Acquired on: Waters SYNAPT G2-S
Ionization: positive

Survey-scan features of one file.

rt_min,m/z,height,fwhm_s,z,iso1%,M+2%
4.46,196.949,1.2e3,13,-,-,-
4.46,176.040,9.0e2,24,-,-,-
4.46,228.074,7.0e2,18,-,-,-
4.46,152.999,5.9e2,9,-,-,-
4.46,306.992,3.9e2,13,-,-,-
4.46,136.971,3.8e2,10,-,-,-
4.47,290.126,2.6e3,13,-,-,-
4.47,183.064,1.3e3,12,-,-,-
4.47,177.991,6.7e2,22,-,-,-
4.47,222.943,6.5e2,56,-,-,-
4.47,148.973,5.6e2,20,-,-,-
4.47,406.939,4.2e2,12,-,-,-
4.47,169.905,3.4e2,8,-,-,-
4.49,342.113,1.4e3,46,-,-,-
4.49,252.000,6.4e2,50,-,-,-
4.51,174.075,1.2e3,37,-,-,-
4.51,208.991,8.4e2,13,-,-,-
4.51,115.069,6.8e2,24,-,-,-
4.51,132.026,6.4e2,21,-,-,-
4.51,166.961,5.5e2,37,-,-,-
4.51,292.022,5.2e2,22,-,-,-
4.51,128.011,3.9e2,8,-,-,-
4.51,230.924,3.7e2,11,-,-,-
4.51,226.980,3.5e2,8,-,-,-
4.52,205.054,1.5e3,84,-,-,-
4.52,417.131,8.1e2,12,-,-,-
4.52,100.990,6.5e2,112,-,-,-
4.52,229.052,5.8e2,13,-,-,-
4.52,246.964,4.5e2,7,-,-,-
4.52,141.012,4.3e2,28,-,-,-
4.52,143.950,4.3e2,10,-,-,-
4.54,220.117,6.1e2,14,-,-,-
4.54,163.976,5.4e2,53,-,-,-
4.54,141.957,4.9e2,7,-,-,-
4.54,145.966,4.9e2,17,-,-,-
4.54,250.958,4.6e2,17,-,-,-
4.56,319.024,1.7e3,37,-,-,-
4.56,242.099,9.9e2,7,-,-,-
4.56,384.950,7.8e2,7,-,-,-
4.56,246.951,6.2e2,12,-,-,-
4.56,183.011,6.1e2,13,-,-,-
4.56,241.015,5.2e2,7,-,-,-
4.56,276.046,4.1e2,10,-,-,-
4.56,179.989,3.9e2,8,-,-,-
4.58,354.112,1.6e3,6,-,-,-
4.58,244.086,1.1e3,19,-,-,-
4.58,187.975,8.7e2,123,-,-,-
4.58,400.745,7.8e2,7,-,-,-
4.58,229.979,6.7e2,9,-,-,-
4.58,209.005,6.4e2,20,-,-,-
4.58,223.067,6.2e2,5,-,-,-
4.58,355.026,5.9e2,33,-,-,-
4.58,403.116,5.8e2,29,-,-,-
4.58,189.072,5.3e2,22,-,-,-
4.58,203.987,4.9e2,14,-,-,-
4.58,303.025,3.5e2,5,-,-,-
4.59,191.048,1.0e3,18,-,-,-
4.59,246.004,8.2e2,48,-,-,-
4.59,208.994,8.1e2,31,-,-,-
4.59,134.994,6.8e2,32,-,-,-
4.59,417.135,5.4e2,9,-,-,-
4.59,229.005,5.1e2,6,-,-,-
4.59,239.000,3.6e2,11,-,-,-
4.59,289.086,3.5e2,10,-,-,-
4.61,432.143,1.2e3,5,-,-,-
4.61,235.041,7.5e2,6,-,-,-
4.61,213.108,5.0e2,7,-,-,-
4.61,123.020,4.7e2,21,-,-,-
4.61,323.083,4.4e2,7,-,-,-
4.61,240.990,4.2e2,13,-,-,-
4.61,237.025,4.0e2,12,-,-,-
4.61,128.985,3.8e2,14,-,-,-
4.61,305.053,3.8e2,10,-,-,-
4.63,469.221,2.8e3,6,1,14,-
4.63,335.111,1.0e3,11,-,-,-
4.63,305.085,7.6e2,10,-,-,-
4.63,279.070,6.3e2,15,-,-,-
4.63,219.055,6.2e2,19,-,-,-
4.63,315.066,6.1e2,9,-,-,-
4.63,210.988,5.9e2,12,-,-,-
4.63,400.495,5.7e2,7,-,-,-
4.63,155.029,5.0e2,15,-,-,-
4.63,392.150,4.5e2,5,-,-,-
4.63,137.008,4.3e2,13,-,-,-
4.63,124.024,4.0e2,8,-,-,-
4.63,197.984,3.6e2,8,-,-,-
4.64,377.137,2.0e3,25,-,-,-
4.64,227.087,1.0e3,19,-,-,-
4.64,236.014,8.6e2,50,-,-,-
4.64,275.106,7.3e2,31,-,-,-
4.64,146.022,5.6e2,17,-,-,-
4.64,400.998,5.3e2,8,-,-,-
4.64,315.099,4.3e2,7,-,-,-
4.64,340.060,4.0e2,18,-,-,-
4.66,257.145,1.9e3,172,-,-,-
4.66,233.067,1.4e3,11,-,-,-
4.66,228.082,1.2e3,51,-,-,-
4.66,241.065,6.7e2,11,-,-,-
4.66,219.079,6.2e2,9,-,-,-
4.66,249.039,6.1e2,7,-,-,-
4.66,117.039,6.0e2,11,-,-,-
4.66,275.041,6.0e2,15,-,-,-
4.66,124.990,5.5e2,4,-,-,-
4.66,305.119,5.5e2,9,-,-,-
4.66,233.074,5.5e2,6,-,-,-
4.66,231.040,5.4e2,8,-,-,-
4.66,219.019,4.9e2,4,-,-,-
4.66,381.078,4.8e2,5,-,-,-
4.68,304.956,7.6e2,15,-,-,-
4.68,120.080,7.3e2,5,-,-,-
4.68,268.066,6.6e2,15,-,-,-
4.68,252.000,6.6e2,5,-,-,-
4.68,231.015,6.2e2,11,-,-,-
4.68,132.024,5.7e2,17,-,-,-
4.68,238.012,4.3e2,12,-,-,-
4.68,182.994,3.5e2,5,-,-,-
4.70,418.135,8.8e2,10,-,-,-
4.70,239.005,5.9e2,7,-,-,-
4.70,291.022,5.7e2,10,-,-,-
4.70,125.008,3.4e2,7,-,-,-
4.71,228.074,7.6e2,10,-,-,-
4.71,325.014,6.0e2,7,-,-,-
4.71,243.951,5.8e2,15,-,-,-
4.71,115.955,4.8e2,22,-,-,-
4.71,422.168,4.1e2,12,-,-,-
4.73,201.072,1.2e3,10,-,-,-
4.73,305.081,8.2e2,19,-,-,-
4.73,405.131,6.9e2,21,-,-,-
4.73,234.016,6.8e2,19,-,-,-
4.73,260.032,6.2e2,16,-,-,-
4.73,260.956,5.9e2,6,-,-,-
4.73,235.036,5.6e2,9,-,-,-
4.73,137.051,5.5e2,31,-,-,-
4.73,295.011,5.0e2,7,-,-,-
4.73,102.997,4.8e2,16,-,-,-
4.73,214.986,3.4e2,10,-,-,-
4.73,226.012,3.4e2,6,-,-,-
4.76,287.984,6.4e2,6,-,-,-
4.76,224.050,6.0e2,36,-,-,-
4.76,205.050,5.9e2,8,-,-,-
4.76,190.009,5.5e2,46,-,-,-
4.76,402.133,4.9e2,16,-,-,-
4.76,229.002,4.1e2,8,-,-,-
4.76,297.950,3.9e2,12,-,-,-
4.78,301.121,1.7e3,18,-,-,-
4.78,372.158,1.6e3,7,-,-,-
4.78,465.152,1.0e3,39,-,-,-
4.78,211.007,9.6e2,16,-,-,-
4.78,384.953,8.0e2,16,-,-,-
4.78,269.009,6.5e2,29,-,-,-
4.78,284.944,5.7e2,19,-,-,-
4.78,260.116,5.1e2,13,-,-,-
4.78,224.922,5.0e2,24,-,-,-
4.78,264.113,4.9e2,8,-,-,-
4.78,286.086,4.1e2,8,-,-,-
4.78,219.012,3.9e2,9,-,-,-
4.78,326.073,3.7e2,8,-,-,-
4.79,317.117,1.7e3,55,-,-,-
4.79,140.985,7.0e2,20,-,-,-
4.79,178.009,6.3e2,21,-,-,-
4.79,169.007,5.7e2,43,-,-,-
4.79,236.924,5.5e2,10,-,-,-
4.81,252.002,5.1e2,11,-,-,-
4.81,120.073,4.4e2,13,-,-,-
4.81,203.990,4.1e2,9,-,-,-
4.83,259.113,3.8e3,10,-,-,-
4.83,191.045,1.6e3,10,-,-,-
4.83,368.469,1.1e3,8,-,-,-
4.83,182.039,7.4e2,19,-,-,-
4.83,419.151,6.7e2,18,-,-,-
4.83,312.103,6.2e2,6,-,-,-
4.83,285.042,5.9e2,6,-,-,-
4.83,307.062,5.3e2,6,-,-,-
4.83,128.012,5.1e2,30,-,-,-
4.83,422.058,3.6e2,7,-,-,-
4.84,375.122,1.7e3,49,-,-,-
4.84,210.062,1.2e3,124,-,-,-
4.84,102.013,1.0e3,27,-,-,-
4.84,196.977,7.2e2,48,-,-,-
4.84,152.012,7.1e2,37,-,-,-
4.84,355.025,5.0e2,11,-,-,-
4.84,210.979,4.4e2,8,-,-,-
4.84,185.960,4.2e2,17,-,-,-
4.84,156.066,3.7e2,6,-,-,-
4.86,201.033,7.8e2,98,-,-,-
4.86,419.142,7.2e2,13,-,-,-
4.86,331.094,7.0e2,11,-,-,-
4.86,406.928,6.4e2,13,-,-,-
4.86,266.997,5.9e2,28,-,-,-
4.86,287.046,5.6e2,11,-,-,-
4.86,325.014,4.4e2,17,-,-,-
4.86,222.034,4.3e2,12,-,-,-
4.88,173.076,9.9e2,38,-,-,-
4.88,161.095,6.8e2,40,-,-,-
4.88,154.980,6.2e2,19,-,-,-
4.88,166.961,5.6e2,9,-,-,-
4.88,280.039,4.8e2,7,-,-,-
4.88,327.012,4.2e2,11,-,-,-
4.90,157.006,1.4e3,123,-,-,-
4.90,177.046,7.8e2,6,-,-,-
